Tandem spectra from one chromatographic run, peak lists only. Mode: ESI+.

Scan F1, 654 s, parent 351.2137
picco 351.214 int. 1000
picco 349.197 int. 286
picco 333.201 int. 81
picco 158.966 int. 41
picco 90.975 int. 98
picco 80.948 int. 44

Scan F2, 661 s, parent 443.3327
picco 443.336 int. 1000
picco 441.339 int. 39
picco 389.179 int. 38
picco 158.961 int. 33
picco 129.985 int. 48

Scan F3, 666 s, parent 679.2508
picco 367.142 int. 26
picco 366.140 int. 200
picco 365.136 int. 1000
picco 339.104 int. 13
picco 338.108 int. 112
picco 337.104 int. 454
picco 270.977 int. 32
picco 226.950 int. 48
picco 216.925 int. 22
picco 200.948 int. 12
picco 161.018 int. 12
picco 158.964 int. 23
picco 135.001 int. 29
picco 129.985 int. 16
picco 90.977 int. 21

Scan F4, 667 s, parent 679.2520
picco 677.448 int. 16
picco 367.135 int. 28
picco 366.140 int. 229
picco 365.135 int. 1000
picco 365.015 int. 12
picco 338.109 int. 99
picco 337.103 int. 404
picco 270.977 int. 22
picco 265.962 int. 12
picco 226.950 int. 61
picco 217.083 int. 11
picco 216.917 int. 11
picco 205.080 int. 10
picco 177.051 int. 11
picco 158.963 int. 28
picco 135.002 int. 30
picco 129.989 int. 16
picco 120.985 int. 10
picco 90.980 int. 12

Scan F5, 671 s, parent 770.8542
picco 767.798 int. 50
picco 430.910 int. 116
picco 363.931 int. 26
picco 362.926 int. 264
picco 296.992 int. 41
picco 294.938 int. 65
picco 265.962 int. 35
picco 227.956 int. 49
picco 226.951 int. 1000
picco 216.927 int. 27
picco 158.964 int. 151
picco 135.006 int. 23
picco 129.985 int. 27
picco 90.976 int. 83

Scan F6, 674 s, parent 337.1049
picco 337.106 int. 1000
picco 335.186 int. 141
picco 135.002 int. 44
picco 90.975 int. 20

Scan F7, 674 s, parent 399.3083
picco 399.308 int. 1000
picco 397.317 int. 32
picco 337.104 int. 41
picco 197.977 int. 38
picco 158.965 int. 37
picco 129.987 int. 190
picco 85.998 int. 24

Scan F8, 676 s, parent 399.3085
picco 399.309 int. 1000
picco 397.297 int. 23
picco 337.106 int. 28
picco 135.005 int. 20
picco 129.987 int. 136
picco 90.976 int. 34

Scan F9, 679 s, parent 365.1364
picco 365.136 int. 1000
picco 243.098 int. 38
picco 226.951 int. 152
picco 161.021 int. 46
picco 158.964 int. 385
picco 105.031 int. 21
picco 90.976 int. 801

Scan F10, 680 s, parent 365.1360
picco 365.135 int. 1000
picco 363.212 int. 25
picco 349.202 int. 24
picco 249.149 int. 25
picco 243.099 int. 95
picco 226.952 int. 192
picco 161.017 int. 83
picco 158.963 int. 371
picco 105.032 int. 41
picco 90.976 int. 651

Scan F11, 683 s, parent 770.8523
picco 768.282 int. 34
picco 768.034 int. 22
picco 753.767 int. 19
picco 498.897 int. 32
picco 430.912 int. 158
picco 363.930 int. 23
picco 362.926 int. 291
picco 294.942 int. 44
picco 265.964 int. 73
picco 229.007 int. 21
picco 227.956 int. 59
picco 226.951 int. 1000
picco 216.926 int. 21
picco 161.016 int. 24
picco 158.963 int. 182
picco 129.988 int. 30
picco 90.976 int. 21

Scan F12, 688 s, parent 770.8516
picco 753.787 int. 29
picco 566.898 int. 21
picco 498.903 int. 19
picco 431.926 int. 18
picco 430.912 int. 143
picco 363.937 int. 24
picco 362.927 int. 217
picco 296.991 int. 36
picco 294.938 int. 95
picco 265.963 int. 47
picco 228.954 int. 26
picco 227.954 int. 55
picco 226.951 int. 1000
picco 158.964 int. 128
picco 129.988 int. 28
picco 90.976 int. 54

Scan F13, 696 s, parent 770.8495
picco 768.701 int. 14
picco 768.034 int. 15
picco 767.790 int. 19
picco 498.901 int. 21
picco 431.914 int. 18
picco 430.912 int. 92
picco 363.931 int. 33
picco 362.929 int. 177
picco 296.989 int. 16
picco 294.939 int. 72
picco 265.966 int. 53
picco 227.953 int. 29
picco 226.952 int. 1000
picco 161.018 int. 20
picco 158.965 int. 186
picco 129.987 int. 19
picco 90.977 int. 55

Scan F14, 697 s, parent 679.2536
picco 677.443 int. 15
picco 666.464 int. 12
picco 665.959 int. 15
picco 663.401 int. 11
picco 583.394 int. 12
picco 367.146 int. 25
picco 366.140 int. 212
picco 365.137 int. 1000
picco 362.926 int. 13
picco 338.106 int. 121
picco 337.105 int. 502
picco 270.976 int. 22
picco 265.967 int. 14
picco 243.100 int. 14
picco 226.952 int. 87
picco 216.923 int. 12
picco 158.964 int. 52
picco 135.002 int. 31
picco 129.986 int. 13
picco 90.973 int. 11

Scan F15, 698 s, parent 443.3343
picco 443.336 int. 1000
picco 441.319 int. 52
picco 389.169 int. 59
picco 337.089 int. 44
picco 333.107 int. 65
picco 233.080 int. 43
picco 129.986 int. 56
picco 90.976 int. 38

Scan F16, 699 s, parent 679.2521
picco 467.309 int. 11
picco 367.141 int. 18
picco 366.139 int. 219
picco 365.135 int. 1000
picco 362.930 int. 15
picco 341.051 int. 11
picco 339.111 int. 17
picco 339.037 int. 10
picco 338.108 int. 118
picco 337.104 int. 531
picco 294.936 int. 11
picco 270.978 int. 20
picco 265.966 int. 17
picco 243.101 int. 11
picco 226.950 int. 66
picco 216.926 int. 13
picco 205.081 int. 13
picco 158.966 int. 27
picco 135.003 int. 40
picco 129.985 int. 19
picco 90.976 int. 25

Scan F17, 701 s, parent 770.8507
picco 768.043 int. 18
picco 767.789 int. 28
picco 767.529 int. 29
picco 498.903 int. 20
picco 430.912 int. 129
picco 362.925 int. 201
picco 299.006 int. 22
picco 296.994 int. 46
picco 294.937 int. 37
picco 265.962 int. 65
picco 227.954 int. 43
picco 226.952 int. 1000
picco 216.920 int. 18
picco 158.964 int. 168
picco 90.976 int. 48

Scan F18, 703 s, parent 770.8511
picco 768.536 int. 17
picco 768.279 int. 27
picco 768.036 int. 24
picco 767.538 int. 21
picco 566.886 int. 19
picco 498.903 int. 18
picco 431.921 int. 20
picco 430.912 int. 115
picco 363.931 int. 25
picco 362.925 int. 253
picco 296.994 int. 27
picco 294.936 int. 37
picco 265.964 int. 80
picco 228.952 int. 18
picco 227.959 int. 25
picco 226.952 int. 1000
picco 158.964 int. 142
picco 135.000 int. 17
picco 90.977 int. 40

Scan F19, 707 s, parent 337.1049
picco 337.105 int. 1000
picco 335.223 int. 30
picco 335.183 int. 163
picco 335.145 int. 31
picco 291.156 int. 18
picco 135.002 int. 62
picco 129.989 int. 16

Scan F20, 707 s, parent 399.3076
picco 399.309 int. 1000
picco 397.297 int. 27
picco 337.105 int. 47
picco 261.109 int. 18
picco 158.961 int. 24
picco 129.988 int. 172
picco 90.975 int. 20
picco 85.996 int. 27

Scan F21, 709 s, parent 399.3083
picco 399.308 int. 1000
picco 397.297 int. 48
picco 337.106 int. 34
picco 158.965 int. 40
picco 129.986 int. 220

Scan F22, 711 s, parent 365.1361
picco 365.137 int. 1000
picco 363.214 int. 26
picco 243.097 int. 76
picco 226.952 int. 184
picco 163.034 int. 25
picco 161.018 int. 73
picco 159.967 int. 22
picco 158.963 int. 488
picco 105.032 int. 40
picco 90.976 int. 776

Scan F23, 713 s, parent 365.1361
picco 365.137 int. 1000
picco 363.213 int. 38
picco 363.179 int. 29
picco 349.196 int. 20
picco 243.098 int. 58
picco 227.124 int. 21
picco 226.951 int. 205
picco 163.071 int. 23
picco 161.018 int. 96
picco 158.964 int. 415
picco 90.976 int. 731

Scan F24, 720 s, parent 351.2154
picco 351.215 int. 1000
picco 349.195 int. 253
picco 333.205 int. 76
picco 216.921 int. 52
picco 90.977 int. 192

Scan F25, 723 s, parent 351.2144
picco 351.213 int. 1000
picco 349.195 int. 272
picco 333.202 int. 75
picco 90.977 int. 188
picco 80.948 int. 50

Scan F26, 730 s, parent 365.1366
picco 365.137 int. 299
picco 243.098 int. 17
picco 226.952 int. 269
picco 184.887 int. 22
picco 158.964 int. 739
picco 90.976 int. 1000

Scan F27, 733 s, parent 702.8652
picco 644.009 int. 21
picco 430.917 int. 54
picco 366.138 int. 14
picco 365.137 int. 111
picco 362.924 int. 103
picco 337.109 int. 15
picco 294.940 int. 50
picco 288.923 int. 36
picco 228.957 int. 22
picco 227.954 int. 43
picco 226.952 int. 1000
picco 158.964 int. 261
picco 90.976 int. 98

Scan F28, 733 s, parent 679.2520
picco 367.145 int. 33
picco 366.139 int. 266
picco 365.136 int. 1000
picco 339.115 int. 17
picco 338.109 int. 95
picco 337.104 int. 511
picco 226.953 int. 31
picco 158.963 int. 17

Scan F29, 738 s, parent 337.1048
picco 337.105 int. 1000
picco 335.180 int. 53
picco 306.901 int. 26
picco 295.889 int. 26
picco 271.904 int. 37
picco 268.949 int. 82
picco 267.055 int. 26
picco 262.904 int. 31
picco 262.862 int. 27
picco 260.903 int. 25
picco 250.940 int. 489
picco 238.920 int. 27
picco 236.918 int. 29
picco 232.927 int. 264
picco 222.942 int. 71
picco 215.023 int. 74
picco 214.918 int. 137
picco 204.930 int. 112
picco 197.013 int. 58
picco 194.950 int. 114
picco 186.922 int. 92
picco 179.000 int. 42
picco 176.939 int. 110
picco 158.927 int. 204
picco 140.916 int. 35
picco 105.031 int. 32
picco 102.969 int. 30
picco 84.958 int. 162

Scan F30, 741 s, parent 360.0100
picco 338.907 int. 245
picco 336.925 int. 56
picco 328.926 int. 73
picco 320.900 int. 86
picco 310.913 int. 79
picco 299.898 int. 63
picco 288.893 int. 117
picco 275.897 int. 54
picco 268.950 int. 61
picco 266.904 int. 63
picco 254.928 int. 59
picco 250.936 int. 312
picco 232.927 int. 184
picco 222.941 int. 150
picco 214.917 int. 116
picco 194.950 int. 102
picco 186.920 int. 74
picco 176.935 int. 81
picco 164.077 int. 88
picco 163.075 int. 1000
picco 158.925 int. 54
picco 106.039 int. 56
picco 105.032 int. 823

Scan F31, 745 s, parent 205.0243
picco 197.011 int. 168
picco 184.970 int. 89
picco 181.011 int. 120
picco 178.997 int. 65
picco 174.984 int. 182
picco 163.003 int. 188
picco 160.991 int. 48
picco 153.015 int. 168
picco 144.991 int. 188
picco 135.007 int. 254
picco 133.972 int. 59
picco 132.972 int. 51
picco 120.980 int. 93
picco 116.998 int. 261
picco 105.034 int. 248
picco 102.971 int. 319
picco 98.986 int. 459
picco 95.050 int. 68
picco 84.960 int. 1000

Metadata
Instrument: impact
Method: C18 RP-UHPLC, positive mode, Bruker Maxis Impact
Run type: blank
Title: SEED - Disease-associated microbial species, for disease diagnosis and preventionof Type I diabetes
